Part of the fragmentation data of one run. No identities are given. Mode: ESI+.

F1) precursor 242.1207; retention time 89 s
(224.1784 999)
(157.0288 509)
(182.1084 235)
(206.2527 212)
(212.0009 178)
(200.9384 176)
(198.0654 170)
(199.0482 167)
(140.9172 123)
(207.2218 112)

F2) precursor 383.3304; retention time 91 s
(365.2613 999)
(247.3083 145)
(299.0724 135)
(366.2955 135)
(322.9689 125)
(325.0149 113)
(284.9664 107)
(309.1023 105)
(157.1400 105)
(297.9063 93)

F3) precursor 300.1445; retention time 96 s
(282.1171 999)
(283.0982 916)
(254.1747 349)
(226.0996 190)
(214.9531 185)
(259.1349 148)
(168.0286 146)
(241.9430 120)
(280.2711 115)
(151.0505 97)

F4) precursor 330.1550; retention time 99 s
(330.1551 999)
(211.0482 328)
(312.2042 327)
(244.9769 267)
(186.1269 264)
(145.0288 260)
(269.9825 152)
(313.1151 147)
(270.8563 144)
(272.1127 111)

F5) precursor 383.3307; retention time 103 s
(365.2544 999)
(322.7558 303)
(327.1140 228)
(285.0316 225)
(365.9987 172)
(323.7985 166)
(157.1398 154)
(346.9396 153)
(325.0060 139)
(247.2099 129)

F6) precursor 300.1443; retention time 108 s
(283.0856 999)
(281.9950 817)
(258.9725 280)
(239.9184 217)
(226.0984 207)
(179.0888 186)
(257.9361 177)
(264.2459 128)
(255.2566 123)
(137.1805 98)

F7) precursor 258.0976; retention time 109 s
(240.1159 999)
(172.0912 555)
(212.1749 456)
(241.1764 440)
(255.0719 340)
(239.1351 313)
(216.8189 312)
(201.0966 295)
(130.0889 249)
(214.1284 214)

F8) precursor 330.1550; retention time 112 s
(313.2661 999)
(186.1460 687)
(244.9861 624)
(210.9835 600)
(312.1181 275)
(287.1705 263)
(254.0876 222)
(252.9819 179)
(270.1955 175)
(272.2365 173)

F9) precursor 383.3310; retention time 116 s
(365.2093 999)
(323.0464 330)
(284.9718 229)
(365.9260 185)
(253.1127 155)
(337.0814 123)
(339.2188 116)
(324.9587 101)
(347.0756 99)
(327.3367 95)

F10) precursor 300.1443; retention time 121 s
(283.2784 999)
(241.0036 395)
(264.1823 251)
(241.9953 237)
(256.0586 185)
(258.2461 175)
(212.1685 173)
(222.0574 169)
(185.1607 153)
(225.2487 133)

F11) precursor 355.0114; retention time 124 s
(309.0025 999)
(336.9715 650)
(294.9486 536)
(310.9667 415)
(310.0044 413)
(292.9824 366)
(247.1169 145)
(239.0905 72)
(267.0916 63)
(265.9917 48)

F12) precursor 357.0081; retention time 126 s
(310.9774 999)
(339.0430 603)
(297.0287 550)
(294.9810 348)
(313.0097 283)
(311.9647 278)
(338.1197 132)
(310.0720 114)
(247.1103 114)
(298.0241 75)

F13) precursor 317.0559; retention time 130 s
(271.0343 999)
(299.0054 724)
(289.0168 362)
(298.0836 56)
(299.7641 42)
(270.1467 28)
(285.1860 27)
(255.2156 26)

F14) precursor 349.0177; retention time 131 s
(349.0173 999)
(305.0277 996)
(261.0378 574)
(215.0325 546)
(259.0221 216)
(233.0430 215)
(199.0488 91)
(171.0425 64)
(187.0011 63)
(189.9645 51)

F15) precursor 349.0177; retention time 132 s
(304.9933 999)
(260.9946 239)
(231.0924 147)
(331.1606 120)
(316.1445 89)
(304.1036 74)
(188.0075 47)
(340.1467 45)
(215.1137 41)
(349.0185 38)

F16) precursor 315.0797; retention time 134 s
(297.1016 999)
(315.0762 770)
(255.1285 482)
(287.1095 445)
(300.2075 206)
(283.1610 115)
(187.1731 93)
(296.2608 91)
(298.2001 74)
(269.2850 57)

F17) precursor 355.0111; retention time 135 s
(308.9234 999)
(337.1070 711)
(323.0527 632)
(311.0153 542)
(294.9481 490)
(309.9905 414)
(292.9227 393)
(355.0164 314)
(336.2267 310)
(267.0226 107)

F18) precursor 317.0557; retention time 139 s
(299.0252 999)
(270.9813 502)
(298.0131 354)
(289.0416 273)
(301.0804 194)
(256.0738 131)
(288.1664 131)
(299.9939 115)
(122.0936 97)
(200.9957 96)

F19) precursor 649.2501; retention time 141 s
(299.1239 999)
(531.1997 394)
(631.2553 388)
(549.1970 272)
(428.1549 201)
(301.0972 171)
(331.1986 168)
(427.1554 155)
(231.1043 136)
(632.2285 127)

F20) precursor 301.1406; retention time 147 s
(283.1096 999)
(255.1224 514)
(257.1285 334)
(284.1729 164)
(245.0423 114)
(269.1974 77)
(241.1302 61)
(171.2144 23)
(219.0849 22)
(203.2512 20)

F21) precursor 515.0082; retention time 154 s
(186.9954 999)
(268.9985 515)
(104.9921 334)

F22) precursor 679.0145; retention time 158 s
(268.9982 999)
(186.9953 481)
(104.9919 110)

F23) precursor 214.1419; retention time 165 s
(196.1961 999)
(151.1494 948)
(195.2406 508)
(197.1198 365)
(155.0794 201)
(150.1331 172)
(154.1198 163)
(177.8677 135)
(72.0150 125)
(157.1219 117)

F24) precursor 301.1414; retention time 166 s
(283.0686 999)
(241.0961 738)
(284.0967 590)
(255.1239 340)
(245.1510 339)
(203.2029 264)
(257.1664 255)
(269.1714 138)
(139.0998 127)
(242.0489 126)

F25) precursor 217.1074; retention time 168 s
(199.0689 999)
(173.0959 959)
(155.0629 919)
(111.0586 103)
(129.0443 80)

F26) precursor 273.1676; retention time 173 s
(155.1086 999)
(255.1996 708)
(137.1311 463)
(215.1234 346)
(173.1207 235)
(199.1447 137)
(190.9973 108)
(209.2220 107)
(256.2130 102)
(195.0882 100)

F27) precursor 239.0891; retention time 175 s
(221.1054 999)
(133.0599 262)
(211.1999 122)
(193.2163 120)
(203.2057 106)
(179.1818 87)
(181.0728 77)
(197.1909 75)
(177.1571 73)
(183.0916 49)

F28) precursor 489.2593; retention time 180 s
(471.2229 999)
(453.1858 787)
(429.1452 371)
(470.1732 284)
(472.1220 254)
(327.1877 235)
(430.9997 209)
(457.0934 193)
(454.2995 185)
(430.1897 180)

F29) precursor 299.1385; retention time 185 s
(281.1731 999)
(239.2000 370)
(243.2973 308)
(271.2423 208)
(253.2667 159)
(255.0981 148)
(166.0563 129)
(240.1859 126)
(228.2651 117)
(225.1171 111)

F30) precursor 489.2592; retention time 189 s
(471.1984 999)
(453.1877 733)
(472.1546 683)
(428.9740 606)
(415.1899 556)
(480.3754 545)
(470.5600 524)
(315.3264 452)
(416.1243 417)
(430.9010 397)

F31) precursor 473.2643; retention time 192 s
(415.2570 999)
(455.2921 981)
(454.2701 827)
(413.1024 647)
(429.1288 610)
(390.9266 431)
(437.1690 404)
(430.7058 316)
(375.0667 303)
(417.2271 254)

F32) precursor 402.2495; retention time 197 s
(384.3295 999)
(385.1417 461)
(330.1196 447)
(202.1512 332)
(383.4048 306)
(201.1676 289)
(342.9997 252)
(341.9834 218)
(365.4488 211)
(329.2855 211)

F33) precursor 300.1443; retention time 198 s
(283.2471 999)
(282.2874 648)
(240.2406 210)
(244.1801 124)
(199.1828 91)
(242.0296 77)
(281.1708 76)
(255.2426 65)
(241.2857 64)
(208.2265 59)

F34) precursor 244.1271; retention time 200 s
(170.0544 999)
(188.0649 427)
(244.1276 336)

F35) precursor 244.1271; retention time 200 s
(188.0517 999)
(170.0638 209)
(187.1034 115)
(186.1122 39)
(226.0605 28)
(169.1015 22)

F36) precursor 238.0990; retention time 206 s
(166.0354 999)
(167.0575 827)
(182.1474 788)
(220.1222 657)
(139.0845 320)
(221.1992 231)
(196.1414 192)
(195.1096 170)
(131.0921 144)
(209.9837 103)

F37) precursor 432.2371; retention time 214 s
(415.2427 999)
(414.3949 217)
(396.3766 116)
(387.3039 64)
(321.0271 49)
(413.3531 34)
(322.9128 27)
(318.9263 27)

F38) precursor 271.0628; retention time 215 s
(253.1716 999)
(252.2656 582)
(235.0384 237)
(74.0452 224)
(211.1201 176)
(227.2128 161)
(213.0778 153)
(254.1943 142)
(212.1201 121)
(229.0783 117)

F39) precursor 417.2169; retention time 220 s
(119.0270 999)
(120.0319 634)
(296.0415 159)
(295.0537 94)
(126.9979 79)
(132.9974 51)
(278.0545 44)
(121.0856 39)
(91.0996 38)
(133.9915 37)

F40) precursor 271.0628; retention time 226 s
(253.2146 999)
(237.1122 344)
(242.2401 264)
(243.1914 238)
(196.9544 192)
(239.1265 175)
(211.0783 158)
(225.2083 120)
(127.1550 100)
(252.1900 92)

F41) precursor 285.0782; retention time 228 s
(267.1693 999)
(154.1590 120)
(225.0401 107)
(229.2247 105)
(256.9258 102)
(253.2568 84)
(269.0862 66)
(223.1550 61)
(123.0329 51)
(104.9538 48)

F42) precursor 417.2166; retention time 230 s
(119.0532 999)
(120.0316 648)
(296.0763 165)
(295.0616 115)
(126.9442 91)
(278.0363 54)
(133.0649 44)
(91.1048 39)
(134.0906 31)
(276.9800 30)

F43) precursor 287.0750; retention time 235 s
(201.1428 999)
(202.0609 177)
(269.2261 116)
(268.3131 58)
(177.0921 45)
(180.0136 38)
(245.0499 24)

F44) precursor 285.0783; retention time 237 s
(267.1427 999)
(227.1947 57)
(161.0803 28)
(165.0427 26)
(224.0075 24)
(229.2299 22)
(139.0669 20)

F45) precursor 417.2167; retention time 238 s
(119.0385 999)
(120.0388 611)
(296.0517 194)
(295.0568 99)
(126.9995 85)
(278.0335 57)
(133.1406 54)
(277.0442 41)
(91.0318 35)
(127.9872 35)

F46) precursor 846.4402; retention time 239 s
(828.5117 999)
(788.0811 751)
(810.9553 451)
(808.3288 419)
(810.2390 398)
(761.4552 343)
(802.2946 327)
(783.2231 278)
(432.4320 247)
(415.0819 243)

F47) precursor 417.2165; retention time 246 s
(119.0704 999)
(120.0573 635)
(296.1101 185)
(295.0959 112)
(127.0152 78)
(278.0773 55)
(133.0183 47)
(91.0562 35)
(277.0633 33)
(134.0392 33)

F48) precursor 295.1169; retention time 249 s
(133.0227 999)
(277.0807 894)
(151.0598 238)
(97.0346 186)
(127.0178 147)
(145.0176 124)
(228.9940 65)
(247.0801 37)
(259.1318 26)
(109.0475 23)

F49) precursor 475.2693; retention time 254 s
(415.1371 999)
(416.2369 699)
(457.2783 284)
(303.0222 238)
(359.0785 182)
(392.9831 165)
(341.1639 162)
(430.7564 131)
(417.2483 118)
(195.0856 106)

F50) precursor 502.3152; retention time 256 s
(485.3658 999)
(415.1511 725)
(457.2909 327)
(484.3848 253)
(417.1432 244)
(280.3528 214)
(442.0040 164)
(454.2159 157)
(444.0311 143)
(493.8871 135)

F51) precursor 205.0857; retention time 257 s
(205.0896 999)
(187.1118 117)
(135.0810 117)
(177.1281 112)
(164.9219 109)
(141.9577 96)
(178.7906 92)
(94.1230 89)

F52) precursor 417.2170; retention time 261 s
(119.0658 999)
(120.0285 674)
(296.0716 162)
(127.0009 80)
(295.0811 77)
(121.0382 75)
(297.1478 71)
(133.0351 56)
(91.0421 44)
(398.3535 39)

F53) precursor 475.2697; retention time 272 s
(415.1135 999)
(430.2318 821)
(429.2548 764)
(416.2071 673)
(457.3709 642)
(456.4607 429)
(436.9033 312)
(295.2151 307)
(439.1162 278)
(417.0054 260)

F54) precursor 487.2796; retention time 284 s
(371.1624 999)
(405.0874 314)
(262.7769 178)
(346.3936 143)
(468.0419 142)
(177.8246 142)
(92.0407 135)
(381.8941 134)
(212.8209 134)
(319.1818 132)

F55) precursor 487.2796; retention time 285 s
(469.2589 999)
(468.4691 487)
(427.1312 468)
(429.2329 303)
(443.1408 274)
(451.0934 265)
(470.2907 204)
(441.3321 196)
(426.1830 169)
(402.9420 158)

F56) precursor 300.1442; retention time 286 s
(300.1462 999)
(282.0777 563)
(244.1160 519)
(283.1254 241)
(243.1092 211)
(271.2854 123)
(265.1031 100)
(195.1943 92)
(272.3332 90)
(256.9380 81)

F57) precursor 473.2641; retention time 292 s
(455.2604 999)
(473.2611 415)
(415.0957 360)
(329.1740 279)
(437.3612 245)
(413.1771 241)
(454.4433 124)
(357.0787 124)
(456.2486 116)
(352.8328 106)

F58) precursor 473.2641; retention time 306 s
(455.2856 999)
(412.9948 503)
(415.1968 365)
(437.2218 288)
(357.0269 251)
(464.8569 188)
(388.8872 185)
(377.2811 167)
(427.4206 150)
(454.3560 141)

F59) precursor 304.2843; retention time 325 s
(122.0684 999)
(286.3080 198)
(256.2466 157)
(287.2009 97)
(118.0619 44)
(86.0836 38)
(85.1126 24)

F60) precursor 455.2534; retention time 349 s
(128.9537 999)
(437.3421 793)
(133.0853 478)
(448.0945 448)
(165.0889 440)
(116.9328 432)
(378.2498 407)
(412.9262 369)
(180.8573 356)
(364.0042 352)

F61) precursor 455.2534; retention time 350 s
(437.2526 999)
(397.0965 392)
(395.2806 293)
(438.2486 232)
(419.2598 232)
(413.9754 184)
(436.3175 177)
(411.1959 166)
(356.2683 135)
(409.1338 96)

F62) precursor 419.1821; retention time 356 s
(401.3023 999)
(383.3517 358)
(159.1658 287)
(382.3409 202)
(275.1635 191)
(400.3569 187)
(373.4123 146)
(359.2501 143)
(293.1897 133)
(410.8484 112)

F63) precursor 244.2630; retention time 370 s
(226.2172 999)
(199.2233 56)
(83.0724 48)
(172.0336 43)

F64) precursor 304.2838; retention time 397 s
(304.2883 999)
(256.2418 727)
(122.0225 427)
(286.2675 378)
(74.0661 60)
(285.3464 35)
(118.0559 27)
(86.1091 23)
(287.1373 22)
(120.0624 15)

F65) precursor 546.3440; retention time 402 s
(184.0731 999)
(104.1067 391)
(185.0767 228)
(527.3320 228)
(546.3447 106)
(105.1100 93)
(186.0774 54)
(528.3341 53)

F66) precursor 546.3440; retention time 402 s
(527.3224 999)
(184.0745 221)
(528.2872 193)
(529.3118 172)
(185.0615 65)

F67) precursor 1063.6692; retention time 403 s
(544.3326 999)
(520.3345 902)
(647.4401 294)
(623.4304 268)
(526.3370 149)
(502.3334 137)
(543.6552 94)
(534.3428 64)
(558.3473 63)
(542.3581 35)

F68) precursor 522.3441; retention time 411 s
(184.0732 999)
(104.1067 391)
(185.0768 340)
(186.0775 222)
(522.3450 204)
(105.1101 123)
(504.3352 84)
(461.2036 74)
(503.3315 31)
(457.4041 31)

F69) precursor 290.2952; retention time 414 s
(288.6709 999)
(271.3355 285)

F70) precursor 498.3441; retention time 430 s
(479.2934 999)
(184.0415 732)
(480.2756 278)
(185.0374 251)
(186.0163 64)

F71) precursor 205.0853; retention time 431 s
(205.1008 999)
(205.1574 183)
(205.1952 106)
(205.1214 83)
(204.0951 48)

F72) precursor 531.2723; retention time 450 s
(411.1646 999)
(235.1493 718)
(307.0984 702)
(397.1638 504)
(119.0776 462)
(133.0425 373)
(243.0919 323)
(279.0877 162)
(261.0875 115)
(237.1393 103)

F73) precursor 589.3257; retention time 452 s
(531.1959 999)
(571.4525 308)
(411.2084 90)
(553.4211 82)
(518.4177 69)
(572.4484 52)
(570.4152 52)
(580.7062 50)
(397.1649 46)
(235.1491 41)

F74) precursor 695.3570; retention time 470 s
(184.0733 999)
(185.0770 136)
(639.3490 98)
(525.1630 25)
(308.2682 21)

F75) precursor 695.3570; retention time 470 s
(184.0346 999)
(639.4149 362)
(677.5092 121)
(185.0483 95)
(678.3804 85)
(635.3659 62)
(591.9084 58)
(637.4395 55)
(649.3370 55)
(610.2817 54)

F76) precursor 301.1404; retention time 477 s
(272.3246 999)
(244.2434 689)
(282.2825 684)
(245.1538 546)
(283.2803 540)
(240.2360 231)
(242.9516 108)
(241.1501 94)
(257.3156 84)
(259.1796 81)

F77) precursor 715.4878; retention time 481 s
(655.3856 999)
(658.3868 990)
(657.4445 474)
(656.5470 423)
(697.5109 422)
(659.3583 402)
(630.2067 329)
(679.3540 324)
(696.7924 287)
(698.5770 284)

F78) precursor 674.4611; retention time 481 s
(184.0730 999)
(672.3804 337)
(671.3760 209)
(491.3654 167)
(129.0906 144)
(104.1068 86)
(267.1225 81)
(527.2990 64)
(323.1860 62)
(490.3615 60)

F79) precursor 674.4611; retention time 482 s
(601.2307 999)
(545.3280 721)
(657.2878 704)
(639.4410 257)
(583.3720 146)
(544.6459 100)
(527.3500 71)
(655.8964 48)
(602.0197 43)
(599.8566 42)

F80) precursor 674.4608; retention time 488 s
(601.2554 999)
(545.2032 799)
(657.2259 793)
(639.3654 281)
(583.3656 149)
(527.2612 64)
(615.3268 63)
(599.9675 45)
(489.2142 37)
(614.2333 36)

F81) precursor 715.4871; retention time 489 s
(657.3826 999)
(655.4846 711)
(639.2988 702)
(697.5022 608)
(698.4203 602)
(612.1580 538)
(658.3657 510)
(533.4390 473)
(532.4036 453)
(656.3665 399)

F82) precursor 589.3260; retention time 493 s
(504.2979 999)
(571.4503 642)
(531.3409 334)
(528.9781 167)
(570.3524 161)
(572.3990 160)
(530.3578 118)
(553.5265 97)
(532.3429 65)
(337.2509 64)

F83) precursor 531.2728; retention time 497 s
(471.2992 999)
(472.2861 462)
(411.1609 337)
(307.1028 241)
(235.0987 230)
(397.1935 181)
(119.0660 173)
(133.0624 144)
(243.0223 126)
(513.4382 89)

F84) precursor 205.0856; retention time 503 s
(205.1005 999)
(205.1581 212)
(205.1222 112)
(205.1941 89)
(204.9382 72)
(204.1738 63)
(205.0655 49)
(205.0507 38)

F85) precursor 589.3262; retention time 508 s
(184.0732 999)
(119.0853 381)
(128.9538 291)
(489.2933 284)
(316.3132 136)
(164.9214 133)
(270.2771 116)
(204.8250 92)
(171.1707 80)
(219.0185 78)

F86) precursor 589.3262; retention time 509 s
(571.3715 999)
(531.2144 504)
(570.4165 311)
(529.1594 292)
(503.9184 272)
(530.2250 250)
(489.3439 212)
(184.1323 141)
(553.3589 122)
(528.2587 111)

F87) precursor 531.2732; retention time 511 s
(411.1303 999)
(235.0888 737)
(307.0607 703)
(397.1457 501)
(119.0458 416)
(132.9902 384)
(243.0454 358)
(471.2402 175)
(279.1202 142)
(261.0657 136)

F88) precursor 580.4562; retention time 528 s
(321.2081 999)
(580.4544 168)
(301.1937 119)
(571.1764 109)
(561.4827 85)
(562.4678 73)
(265.2216 52)
(302.1518 41)
(571.9578 26)
(304.2492 22)

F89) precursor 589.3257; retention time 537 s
(571.5382 999)
(529.3428 536)
(570.5910 262)
(567.8157 94)
(553.5099 93)
(531.4427 90)
(530.3113 85)
(580.1820 73)
(490.7133 70)
(430.3713 47)

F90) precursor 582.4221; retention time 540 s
(283.2628 999)
(524.3702 609)
(184.0730 492)
(104.1067 430)
(322.2097 395)
(321.2052 296)
(526.2564 104)
(506.3606 99)
(393.7648 48)
(279.0265 47)

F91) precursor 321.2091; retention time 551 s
(195.2091 999)
(303.2106 640)
(302.3605 204)
(265.2849 189)
(89.0883 167)
(260.9206 153)
(133.0691 149)
(247.1208 144)
(215.1113 130)
(280.0763 108)

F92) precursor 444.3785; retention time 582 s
(426.3773 999)
(324.3753 891)
(427.2916 806)
(325.4029 703)
(386.2126 643)
(359.1491 390)
(425.4201 366)
(262.1921 322)
(384.1026 310)
(288.7108 259)

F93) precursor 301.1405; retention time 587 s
(301.1414 999)
(245.0774 13)
(106.0646 5)

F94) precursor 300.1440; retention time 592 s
(282.2553 999)
(272.3326 225)
(283.2303 81)
(257.0546 49)
(168.1118 44)
(240.1657 41)
(264.1288 39)
(224.8681 36)
(214.9907 30)
(254.8000 29)

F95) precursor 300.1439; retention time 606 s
(282.2138 999)
(272.3414 904)
(283.1297 504)
(268.2483 448)
(240.1177 220)
(264.1764 143)
(271.3182 138)
(219.2296 118)
(257.2018 118)
(199.1457 103)

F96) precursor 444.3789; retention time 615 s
(185.1534 999)
(270.2784 35)
(271.2831 26)
(325.3296 21)

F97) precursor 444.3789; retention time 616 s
(185.1195 999)
(426.1103 78)
(270.3192 47)
(427.2602 46)
(387.0735 40)
(383.8285 27)
(358.7994 26)
(400.1838 25)
(363.0263 24)
(384.8134 22)

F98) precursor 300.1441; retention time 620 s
(282.2526 999)
(272.2888 365)
(281.2798 172)
(239.8994 145)
(283.1170 134)
(242.0634 104)
(152.1690 89)
(254.2460 87)
(226.2277 80)
(241.2185 74)

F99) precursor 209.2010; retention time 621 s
(149.0139 999)
(191.1393 828)
(167.0909 551)
(139.1309 164)
(182.2195 113)
(100.1370 48)

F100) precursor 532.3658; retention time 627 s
(514.4398 999)
(486.5279 648)
(513.4193 638)
(495.5138 385)
(396.4109 372)
(496.5042 320)
(515.4689 308)
(473.3130 295)
(472.1711 249)
(474.5138 190)

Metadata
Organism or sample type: Homo sapiens
Sample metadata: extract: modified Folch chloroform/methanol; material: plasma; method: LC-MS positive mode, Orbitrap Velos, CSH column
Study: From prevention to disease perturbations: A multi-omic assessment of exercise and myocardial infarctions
